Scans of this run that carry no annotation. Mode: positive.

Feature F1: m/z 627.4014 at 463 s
627.399 999
598.897 61
624.034 47
108.086 35
598.392 31
625.034 27
255.155 20
117.093 20
624.374 20
323.186 18
591.873 18
290.144 15
301.133 15
109.065 14
313.216 14
625.381 14
234.163 13
493.823 13
599.394 13
157.123 13
125.069 13
413.975 13

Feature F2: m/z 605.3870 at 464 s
605.387 999
576.384 69
331.220 41
576.887 37
375.200 30
577.397 28
317.176 25
314.211 24
547.355 23
577.883 23
117.090 22
549.315 21
301.137 21
317.150 21
547.680 21
603.414 20
433.236 18
103.041 18
602.695 17
335.196 16
525.357 16
87.047 16

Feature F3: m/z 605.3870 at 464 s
605.388 999
576.385 42
433.250 37
331.220 36
577.372 33
375.196 30
547.345 29
547.686 25
216.103 24
87.046 23
165.091 22
337.205 22
79.064 21
603.395 21
603.438 21
331.252 20
163.109 20
491.287 20
553.517 19
99.078 19
189.078 19
275.106 19

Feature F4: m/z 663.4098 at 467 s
663.408 999
627.402 288
627.901 145
661.406 81
628.400 77
131.069 51
598.405 48
323.197 45
198.036 41
144.071 40
450.301 40
480.158 40
163.000 39
132.079 39
421.337 39
133.084 38
603.393 38
405.216 38
645.847 37
363.176 36
660.898 34
351.258 34

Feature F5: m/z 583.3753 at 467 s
583.372 999
554.877 62
554.367 61
389.244 60
528.015 46
580.357 45
447.236 42
555.362 38
555.397 38
161.144 35
323.195 35
217.159 34
316.199 33
504.277 33
317.179 32
462.288 32
249.099 31
441.289 31
528.351 31
135.116 30
576.547 30
345.173 29

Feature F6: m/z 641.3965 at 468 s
641.398 999
605.385 565
605.886 465
606.389 139
331.222 105
418.310 88
612.390 82
638.393 78
131.072 74
576.889 74
619.388 68
620.982 65
117.091 61
639.398 61
264.853 59
207.035 58
329.243 58
372.866 57
387.199 54
594.180 54
428.236 53
443.251 53

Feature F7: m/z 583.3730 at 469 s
583.375 999
554.371 170
554.860 85
528.006 69
545.375 67
528.349 64
307.221 47
301.146 46
175.135 45
496.309 40
581.349 38
305.243 36
93.075 35
146.058 35
389.265 35
389.213 34
229.066 33
183.923 33
252.980 32
357.316 32
476.215 32
197.022 32

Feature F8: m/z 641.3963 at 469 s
641.396 999
605.889 306
605.388 282
639.395 126
606.388 121
131.068 112
576.373 99
375.192 92
327.220 74
355.114 69
638.372 67
619.418 63
240.056 57
285.067 57
320.829 57
370.092 57
465.350 57
465.217 56
443.264 55
103.042 54
259.186 54
391.040 54

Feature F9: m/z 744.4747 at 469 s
744.473 999
175.134 97
117.089 42
742.346 36
715.972 36
505.334 35
558.782 33
186.123 32
572.355 31
476.584 30
189.054 30
117.073 29
709.965 29
723.473 28
452.227 28
190.067 28
715.458 28
187.110 27
151.059 27
188.104 27
595.324 27
265.144 26

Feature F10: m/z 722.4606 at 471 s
722.459 999
693.971 52
693.464 39
108.086 27
99.078 26
103.038 23
144.147 22
654.948 21
132.065 18
493.257 18
115.080 18
447.297 18
157.130 17
694.454 17
305.231 17
157.100 17
159.137 16
353.247 16
435.221 16
663.917 16
400.211 16
574.383 16

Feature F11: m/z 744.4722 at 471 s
744.474 999
715.968 72
108.085 52
742.433 49
715.469 42
421.208 37
363.167 36
708.446 36
741.464 36
366.863 34
631.180 33
738.042 31
117.090 31
208.135 31
668.392 31
175.123 30
354.283 30
133.090 30
224.166 30
418.266 29
736.147 29
142.949 29

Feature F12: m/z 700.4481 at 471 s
700.445 999
671.446 67
117.091 61
671.941 37
175.135 34
327.229 29
664.944 26
297.148 22
147.062 22
664.436 21
313.197 20
373.225 19
378.332 18
522.751 18
359.805 17
672.464 17
103.061 17
637.077 16
398.101 15
234.075 14
176.137 14
313.244 14

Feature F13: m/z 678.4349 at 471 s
678.436 999
175.132 38
351.252 36
649.431 34
649.926 31
233.172 28
108.084 26
536.937 25
145.111 22
468.038 22
118.097 22
81.069 21
158.967 21
650.415 21
163.150 21
659.188 21
117.093 20
637.382 20
281.934 20
622.023 20
103.040 19
115.085 19

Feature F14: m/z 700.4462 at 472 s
700.446 999
671.447 50
671.950 48
103.037 31
327.225 28
333.149 27
175.133 26
117.092 21
373.232 18
672.966 18
157.119 18
233.175 17
391.193 17
159.137 17
378.333 15
186.121 15
90.979 14
257.107 14
447.298 14
524.279 13
343.214 13
108.085 13

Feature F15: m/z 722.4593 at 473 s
722.459 999
693.441 71
319.136 64
117.090 54
233.174 41
321.257 41
693.957 38
377.180 36
558.359 35
157.107 27
351.247 27
692.655 27
694.975 26
163.000 26
374.161 26
565.654 25
271.150 24
693.479 24
493.275 24
687.949 24
672.076 23
679.461 23

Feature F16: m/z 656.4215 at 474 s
656.420 999
627.417 45
117.091 30
627.919 23
596.041 22
103.039 18
596.389 17
327.220 16
477.264 15
175.130 15
593.371 14
115.076 14
598.362 13
99.083 12
101.098 12
169.942 12
141.026 12
535.313 12
241.092 11
351.244 11
108.085 11
648.502 11

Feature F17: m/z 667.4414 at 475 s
579.333 999
103.041 752
347.163 597
665.492 501
664.415 491
463.253 478
611.080 422
637.377 419
664.906 405
117.091 389
115.076 379
157.120 340
405.208 333
638.381 326
371.230 323
545.352 320
191.089 303
97.028 297
665.416 294
295.700 284
99.083 264
329.152 260

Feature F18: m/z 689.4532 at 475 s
681.396 999
686.927 976
686.418 968
235.125 952
687.419 841
180.109 809
508.271 809
300.888 785
391.196 777
656.923 682
682.399 674
469.358 650
656.415 642
175.132 626
575.335 571
90.979 563
117.090 563
108.085 555
375.208 555
99.081 547
282.251 547
247.011 539

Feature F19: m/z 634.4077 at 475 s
634.408 999
605.410 43
117.091 32
605.909 28
99.083 26
161.078 22
375.208 20
175.130 19
317.153 18
601.870 18
521.328 17
208.121 16
233.176 16
87.044 15
158.965 15
108.087 14
163.035 14
631.294 14
306.187 14
577.383 14
491.279 14
403.733 14

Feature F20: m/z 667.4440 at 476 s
634.408 999
521.286 993
405.209 957
117.093 791
580.352 779
463.257 714
665.528 702
191.090 696
664.396 654
637.375 636
347.176 583
634.902 583
505.323 535
665.495 523
464.250 494
664.478 482
103.041 470
185.071 458
93.065 446
605.907 446
627.894 440
87.044 434

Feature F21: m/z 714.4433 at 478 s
714.444 999
678.928 173
711.439 172
678.431 158
679.432 136
117.092 127
712.412 108
327.220 106
374.228 103
307.280 97
373.223 94
649.418 88
218.100 85
116.068 81
89.061 80
679.961 80
103.042 79
115.072 78
678.766 77
712.430 74
382.288 73
648.426 73

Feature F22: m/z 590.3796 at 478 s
590.383 999
554.368 777
554.877 514
533.003 413
321.244 247
533.342 236
555.382 231
411.367 227
95.088 209
278.904 195
412.362 195
311.164 173
159.797 171
147.108 168
531.001 168
287.148 166
587.251 166
155.071 162
516.249 162
496.318 159
263.180 155
330.194 155

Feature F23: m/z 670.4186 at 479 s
670.414 999
634.409 316
634.900 277
667.404 145
469.729 122
635.413 94
301.212 80
667.907 76
668.407 73
343.229 66
498.508 60
641.455 59
115.079 58
619.404 57
177.094 56
111.048 52
370.272 52
375.204 51
236.117 50
133.090 49
231.143 49
636.925 49

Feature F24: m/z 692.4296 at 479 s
692.428 999
656.418 210
656.919 144
131.071 118
690.424 96
663.430 84
117.090 82
657.418 79
689.419 74
477.269 66
562.622 63
186.124 62
548.770 62
627.458 61
476.840 60
587.843 58
689.864 58
670.762 57
349.282 56
526.964 55
171.121 54
163.096 54

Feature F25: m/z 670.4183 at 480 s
670.420 999
634.409 472
634.909 310
605.900 166
641.920 132
635.416 125
233.075 89
605.396 80
635.907 79
103.073 72
667.403 72
131.069 66
516.181 66
631.896 66
195.148 63
611.064 60
232.102 59
233.173 59
397.232 58
115.081 58
139.094 58
625.344 58

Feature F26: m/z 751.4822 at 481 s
751.482 999
233.175 62
722.483 56
487.298 51
233.142 51
303.909 49
137.109 49
240.136 48
743.565 47
749.480 47
691.447 46
144.076 45
582.362 44
129.052 44
246.112 44
694.184 44
216.963 42
301.730 42
103.042 42
252.171 42
706.944 42
215.168 41

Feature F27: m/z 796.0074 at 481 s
796.007 999
99.083 92
117.091 82
108.087 72
544.912 64
87.044 63
387.252 58
90.975 56
145.041 56
103.040 55
384.889 55
447.299 54
460.845 54
186.119 53
759.183 53
410.254 52
728.062 52
789.530 52
632.093 51
762.462 51
157.122 50
191.145 50

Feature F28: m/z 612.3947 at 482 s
612.395 999
583.885 61
583.391 47
123.080 39
552.356 36
117.092 32
313.203 32
331.168 31
584.403 30
506.991 29
524.894 29
554.362 27
327.220 26
505.293 26
609.689 26
330.895 25
171.137 23
610.011 23
610.704 22
305.127 22
311.157 22
330.208 22

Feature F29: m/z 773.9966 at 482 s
773.996 999
744.994 66
744.498 46
87.042 38
117.091 36
447.289 34
567.324 33
89.059 31
737.971 29
547.337 28
239.077 27
766.496 27
235.052 27
772.462 27
461.233 27
495.304 27
771.883 27
103.042 26
414.947 26
166.126 26
363.191 26
158.962 25

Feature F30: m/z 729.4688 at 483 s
729.467 999
700.468 60
333.160 40
157.126 39
449.233 37
255.156 31
701.973 29
233.170 27
373.223 27
87.045 25
246.050 24
99.084 24
537.909 23
727.456 22
216.114 21
275.106 21
108.083 21
89.059 20
722.489 20
668.941 19
701.495 19
129.085 18

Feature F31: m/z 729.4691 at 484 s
729.468 999
700.457 29
700.961 23
117.091 22
108.087 21
391.188 19
333.152 17
727.471 16
399.264 15
99.080 14
363.157 14
186.120 13
175.137 13
309.223 12
369.263 12
505.805 11
115.074 11
158.073 11
391.231 11
207.001 10
319.198 10
349.259 10

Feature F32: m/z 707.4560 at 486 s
707.455 999
678.451 44
704.446 23
175.130 23
117.092 19
521.287 15
447.302 15
678.952 14
679.965 14
705.455 14
406.211 14
233.178 13
327.224 13
331.201 13
371.242 13
103.036 12
291.215 12
663.692 12
609.788 11
671.958 11
405.208 11
124.084 10

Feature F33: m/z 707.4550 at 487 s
707.455 999
678.949 31
678.450 20
175.133 19
108.086 17
233.176 17
704.448 16
331.217 16
679.443 15
348.165 15
103.038 14
389.247 14
405.269 13
521.289 13
405.207 13
117.092 12
609.377 12
289.121 12
463.240 12
670.964 11
697.945 11
579.340 10

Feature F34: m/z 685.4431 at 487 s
685.442 999
656.943 52
656.432 25
657.440 24
419.226 23
175.131 19
115.076 18
157.120 17
651.394 16
117.094 16
361.181 13
177.131 12
601.471 11
205.105 10
420.219 10
108.083 10
273.128 10
574.168 10
535.979 10
190.045 9
682.532 9
354.084 9

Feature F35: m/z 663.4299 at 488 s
663.428 999
634.429 62
634.933 26
375.196 26
325.215 24
175.130 21
157.125 20
433.242 19
108.083 17
337.209 17
338.203 16
317.155 16
661.451 16
357.189 16
313.193 14
448.303 13
117.074 13
331.203 13
233.172 12
590.415 12
492.294 11
87.043 11

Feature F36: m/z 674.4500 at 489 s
671.420 999
361.178 934
593.349 896
670.933 803
651.397 787
419.223 782
331.204 766
671.917 706
535.307 673
651.467 619
463.285 538
477.268 538
147.061 516
362.187 494
420.228 483
89.059 467
99.083 462
285.126 462
391.256 456
147.104 451
104.048 402
166.093 402

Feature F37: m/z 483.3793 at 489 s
483.379 999
480.317 112
337.208 97
197.094 89
262.935 89
160.026 86
260.167 86
221.067 83
481.208 83
348.269 79
481.360 79
331.213 77
441.301 77
291.212 76
246.031 73
255.163 72
444.230 72
128.063 71
436.321 71
299.225 70
321.278 69
325.206 69

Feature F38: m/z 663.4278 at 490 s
663.427 999
634.422 37
433.235 31
634.929 28
375.199 22
521.337 15
234.181 14
491.290 13
635.420 13
117.089 12
108.089 11
492.280 11
317.155 11
262.200 11
661.166 10
225.123 10
206.895 10
608.404 10
205.117 10
657.805 10
660.426 10
661.798 10

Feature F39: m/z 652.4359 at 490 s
607.366 999
175.133 828
433.238 726
491.283 592
117.090 552
104.046 509
549.330 440
103.038 401
375.200 398
608.379 368
583.399 345
255.161 332
596.049 329
373.230 283
487.322 283
550.330 283
557.997 273
619.397 273
300.878 270
648.904 263
157.115 260
301.223 250

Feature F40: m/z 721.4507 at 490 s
721.454 999
685.442 312
685.939 296
686.435 237
718.939 176
131.072 142
308.892 134
117.090 113
263.041 109
660.096 107
151.086 105
243.077 105
496.331 102
87.048 100
205.055 98
347.105 98
589.788 98
657.442 98
461.267 96
442.994 94
664.757 92
462.866 91

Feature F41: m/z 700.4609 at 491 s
700.456 999
663.925 249
663.425 211
157.122 98
645.090 84
634.403 83
696.947 83
131.068 81
389.251 74
698.948 72
664.431 66
345.191 64
345.213 63
339.191 62
670.943 61
697.445 61
678.404 54
115.078 53
641.404 53
240.906 53
357.282 53
479.261 52

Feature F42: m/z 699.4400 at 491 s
699.437 999
663.427 313
663.930 271
695.421 93
108.086 90
348.173 86
664.429 81
696.430 81
389.248 80
579.348 79
226.946 77
430.242 63
567.351 60
658.075 58
163.099 57
483.829 57
576.868 57
569.363 56
370.888 54
640.086 54
640.412 54
496.854 53

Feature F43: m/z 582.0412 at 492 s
582.040 999
579.349 418
175.134 323
301.138 255
579.670 255
580.359 233
580.021 230
205.100 190
329.194 183
527.335 183
117.088 180
571.860 178
186.127 175
255.155 175
389.251 175
491.789 173
275.126 168
486.951 168
576.367 165
369.221 163
397.875 158
429.307 158

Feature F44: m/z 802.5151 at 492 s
802.514 999
103.040 68
117.093 61
325.202 57
291.208 56
199.106 43
396.084 42
133.085 39
236.114 39
108.085 38
800.489 38
183.139 37
736.924 37
131.087 37
537.273 37
721.271 37
278.895 36
279.137 36
574.897 36
493.183 36
115.075 34
296.165 34

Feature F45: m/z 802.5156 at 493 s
802.514 999
595.320 41
175.132 38
221.143 36
801.000 36
115.077 33
774.017 31
711.411 30
109.102 29
243.124 29
799.477 29
678.466 28
799.534 26
800.831 26
108.087 25
447.288 25
255.153 24
146.092 24
540.239 24
800.467 24
159.134 23
646.772 23

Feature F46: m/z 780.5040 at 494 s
780.500 999
117.091 73
108.087 58
233.174 33
197.113 31
325.214 30
87.044 29
157.105 27
751.505 27
266.123 26
231.155 22
335.165 22
747.993 22
103.036 21
162.941 21
348.903 21
118.095 20
157.122 20
417.128 20
335.208 20
722.125 20
343.017 20

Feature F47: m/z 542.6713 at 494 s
542.669 999
447.296 350
421.214 266
314.201 228
518.319 215
117.092 212
248.124 206
498.831 206
411.745 204
160.061 201
175.808 201
342.211 201
429.290 193
247.201 190
133.081 187
313.208 187
382.723 185
507.335 176
228.043 174
327.234 174
462.865 174
334.867 171

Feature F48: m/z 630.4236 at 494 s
505.303 999
563.335 659
447.267 644
389.210 501
389.236 482
117.060 455
117.089 444
621.382 413
301.150 393
622.429 386
571.360 378
622.381 370
571.702 366
627.923 363
89.061 351
175.131 336
503.311 328
158.963 316
255.155 305
554.879 305
233.157 297
503.274 293

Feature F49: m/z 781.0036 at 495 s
781.001 999
215.143 39
117.090 35
319.134 32
751.990 30
493.280 29
377.182 29
725.431 29
751.504 28
639.393 26
175.134 26
233.174 26
234.169 26
389.244 26
157.100 23
752.498 22
475.253 22
561.435 21
373.237 21
736.977 21
778.009 21
137.108 20

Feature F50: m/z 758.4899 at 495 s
758.487 999
729.989 41
729.479 37
233.172 31
175.132 30
389.247 25
226.947 24
565.345 22
115.074 21
313.197 21
87.044 20
730.491 19
108.085 18
158.073 18
111.073 18
431.224 17
255.152 17
392.193 17
756.567 17
645.069 16
99.078 16
403.262 16

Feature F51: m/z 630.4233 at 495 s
571.375 999
117.056 957
389.211 928
447.253 899
117.093 835
331.202 742
301.139 721
619.371 699
506.307 671
108.084 642
576.041 628
345.189 614
382.836 614
622.396 607
155.105 592
626.702 585
319.253 571
505.293 571
547.834 535
542.987 528
628.121 528
175.134 514

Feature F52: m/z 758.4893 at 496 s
758.489 999
117.091 53
729.477 39
729.986 25
371.245 23
115.074 18
333.144 18
623.349 16
175.139 16
233.174 15
389.249 15
722.452 15
157.127 13
360.850 13
595.300 13
159.137 13
186.124 12
717.347 12
117.109 12
313.200 12
87.044 12
505.343 12

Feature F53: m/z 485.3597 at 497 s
485.358 999
483.398 99
283.070 87
347.174 76
420.794 75
103.040 72
298.098 71
158.959 69
159.037 69
439.183 68
467.252 68
150.135 66
294.915 65
317.239 60
117.089 59
361.213 59
166.999 58
360.850 58
233.057 57
299.163 57
300.886 56
203.059 55

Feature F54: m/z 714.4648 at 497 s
714.462 999
108.084 70
233.173 31
685.952 27
117.093 25
115.074 22
563.355 20
685.468 20
536.306 19
327.217 18
478.260 18
303.141 17
679.420 15
671.742 15
172.093 15
703.634 15
373.235 15
711.430 15
361.183 14
659.126 14
99.080 14
248.109 14

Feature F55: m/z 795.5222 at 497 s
795.524 999
792.499 108
758.487 101
792.019 78
659.286 75
793.529 74
794.010 69
759.513 67
175.128 59
660.282 58
313.199 56
758.994 55
158.973 52
193.113 52
786.823 52
87.046 50
793.004 50
279.037 49
669.914 44
352.202 44
99.086 43
711.418 43

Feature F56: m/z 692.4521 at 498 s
692.450 999
175.131 64
663.447 47
157.120 46
634.756 39
635.758 32
663.941 28
665.402 28
656.932 26
191.124 24
230.243 24
635.066 23
215.147 23
536.213 23
115.074 23
664.449 23
141.097 22
687.679 21
632.929 21
375.196 20
659.912 20
99.084 20

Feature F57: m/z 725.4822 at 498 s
103.037 999
695.413 915
722.457 807
521.290 719
723.454 668
721.955 621
692.443 614
163.099 574
463.247 541
637.379 472
638.383 465
579.335 436
722.994 418
522.294 410
131.072 367
175.136 367
449.285 367
289.123 360
389.250 360
271.128 334
721.464 334
371.243 312

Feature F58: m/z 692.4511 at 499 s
692.449 999
663.952 27
663.450 19
186.126 16
103.038 15
664.451 15
665.454 12
117.092 12
79.066 12
549.329 11
433.241 11
447.288 11
317.159 10
664.942 10
665.395 10
630.066 10
630.396 10
641.927 10
559.143 10
687.880 9
137.107 9
501.099 9

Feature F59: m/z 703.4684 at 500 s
593.345 999
535.314 955
477.270 922
651.393 912
699.938 878
361.198 849
117.090 786
419.225 737
226.955 635
103.040 621
175.132 592
659.291 587
99.082 553
303.144 548
660.281 519
701.433 519
447.285 514
205.105 504
313.193 504
458.326 466
233.173 456
459.252 456

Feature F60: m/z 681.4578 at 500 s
103.040 999
433.242 815
607.357 775
665.410 626
549.323 614
117.094 485
612.407 462
161.082 450
175.130 435
648.420 373
375.195 353
678.436 350
219.127 306
415.223 286
550.323 283
447.291 278
648.938 273
608.372 268
667.433 268
666.404 256
291.220 249
663.389 246

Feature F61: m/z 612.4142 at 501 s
612.414 999
563.383 106
117.089 65
557.382 64
343.211 60
301.143 58
389.288 55
255.160 51
327.192 49
429.285 48
331.211 46
557.011 46
504.064 41
93.071 40
506.347 40
365.184 40
389.246 39
587.052 38
574.394 37
256.159 36
547.376 36
493.595 35

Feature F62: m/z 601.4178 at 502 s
447.292 999
175.135 491
505.332 456
331.204 409
563.371 325
301.212 310
542.350 305
117.095 292
561.365 273
345.218 263
599.375 240
597.344 236
342.738 231
390.252 231
233.170 221
313.200 216
325.207 213
103.041 211
465.235 208
368.203 196
584.673 196
564.372 191

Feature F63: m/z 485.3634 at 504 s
485.364 999
483.390 100
313.212 57
125.061 55
216.938 51
482.366 46
194.141 45
406.229 42
477.352 41
483.309 41
279.236 40
211.807 39
147.119 38
269.052 37
379.114 37
133.027 37
203.962 36
228.233 36
193.189 35
368.151 35
246.245 34
391.256 34

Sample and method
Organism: Mus musculus
Mass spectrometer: maXis
Treatment: 6SL in drinking water
Material: feces
Time: d1 before treatment
Method: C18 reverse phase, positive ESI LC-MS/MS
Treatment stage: Pre-treatment
Tags: Metabolomics
